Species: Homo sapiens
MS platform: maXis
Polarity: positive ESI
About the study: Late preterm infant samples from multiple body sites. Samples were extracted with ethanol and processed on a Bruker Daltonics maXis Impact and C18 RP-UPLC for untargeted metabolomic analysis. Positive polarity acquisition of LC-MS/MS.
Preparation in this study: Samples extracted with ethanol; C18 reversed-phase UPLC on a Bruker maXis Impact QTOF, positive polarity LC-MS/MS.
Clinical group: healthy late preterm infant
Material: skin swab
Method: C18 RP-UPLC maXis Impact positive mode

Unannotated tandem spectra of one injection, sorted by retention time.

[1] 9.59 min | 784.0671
Top (> 50 %): 505.342	447.298	389.257	621.425	563.381	737.508	175.134	679.463	186.127	117.092 | High (20–50 %): 157.104	564.386	157.122	233.177	680.471	622.431	313.200	781.522	738.513	506.345	215.145	115.075	133.088	331.212	387.239 | Mid (5–20 %): 273.192	782.525	561.369	448.307	390.256

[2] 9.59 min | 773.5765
Top (> 50 %): 447.297	505.340	389.256	563.383	117.093	621.424	175.135	679.467 | High (20–50 %): 737.507	115.077	233.178	157.106	186.127	331.212	313.202	157.123	506.342	561.367	448.301	622.432	564.385	371.244	445.282	680.471 | Mid (5–20 %): 387.241	99.082	503.325	738.512	390.258	619.408	677.449	291.221	255.159	81.034	429.288	735.489

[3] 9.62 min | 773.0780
Top (> 50 %): 447.298	117.092	505.340	389.255	563.381	621.426	679.468	175.135	115.077	737.509 | High (20–50 %): 233.178	186.126	157.106	157.123	387.239	771.522	331.213	506.344	503.325	313.203	622.429	561.366	445.284	448.302 | Mid (5–20 %): 680.472	99.082	564.387	619.410	371.244	738.512	215.148	677.451	390.258	255.158	735.492	487.328

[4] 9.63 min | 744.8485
Top (> 50 %): 744.847 | High (20–50 %): 742.503	743.003 | Low (≤ 5 %): 133.088	741.503	175.135	719.503	147.049	101.061	115.077	621.425	742.000	89.062	741.578	117.092	447.298	313.199

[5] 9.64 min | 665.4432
Top (> 50 %): 665.441 | High (20–50 %): 663.471	357.265 | Mid (5–20 %): 662.465	279.064	313.241	437.231 | Low (≤ 5 %): 401.288	358.256	393.203	323.093	663.334	438.239	419.224

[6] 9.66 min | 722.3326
Top (> 50 %): 722.333 | Low (≤ 5 %): 133.089	117.092	89.063	175.134	323.089	720.485	145.069	147.041	401.280	415.306	719.510	115.076	720.549	409.269	239.097	496.833	119.055

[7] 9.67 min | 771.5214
Top (> 50 %): 771.523 | High (20–50 %): 447.298 | Mid (5–20 %): 505.339	117.092	115.077	389.253	563.382	621.425	175.134	737.507	679.469	387.241	445.282	233.177	186.126	503.323	561.367	768.364	313.201	157.107	331.211	448.302	371.246	99.080	768.520	619.410 | Low (≤ 5 %): 157.122	622.430	564.385	429.284	767.861	680.470	677.449	738.510	81.032	87.046

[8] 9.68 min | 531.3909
Top (> 50 %): 531.392 | Mid (5–20 %): 174.074	175.072	529.374 | Low (≤ 5 %): 232.113	155.078	307.108	275.167	249.063	204.092	393.206

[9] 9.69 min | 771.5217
Top (> 50 %): 771.523 | Mid (5–20 %): 447.298	117.093	389.254	175.134	505.342	621.423	563.385	679.461	115.077	737.503	445.280	157.125	233.178 | Low (≤ 5 %): 186.126	503.323	387.238	768.516	313.201	561.365	619.411	331.210	87.046	768.367	767.863	99.083	448.303	311.186	769.521	680.471	157.106	371.243	677.446	506.339	622.434	329.198

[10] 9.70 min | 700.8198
Top (> 50 %): 700.822 | Mid (5–20 %): 698.463	698.963	697.553 | Low (≤ 5 %): 175.136	133.091	384.329

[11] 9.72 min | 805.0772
Top (> 50 %): 389.255	447.298	505.340	117.092	563.383	621.422	175.134	679.469	233.176 | High (20–50 %): 157.105	737.507	795.549	157.125	186.124	331.212	115.076	796.556	622.428	313.201	564.386	738.513 | Mid (5–20 %): 291.218	561.366	99.081	371.245	680.472	619.410	448.299	255.157	735.488	506.336	355.029	445.281	387.237	390.253	215.146

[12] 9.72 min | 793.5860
Top (> 50 %): 117.092	108.087	175.135 | High (20–50 %): 233.177	137.108	115.077	157.122	87.045 | Mid (5–20 %): 166.130	367.276	99.081	176.138	291.223	159.139	118.096	97.066	251.187	309.230	310.232	204.157	133.088	195.152	791.588	389.250	744.850	231.157	234.181	425.314	173.116	177.149 | Low (≤ 5 %): 349.259	159.066
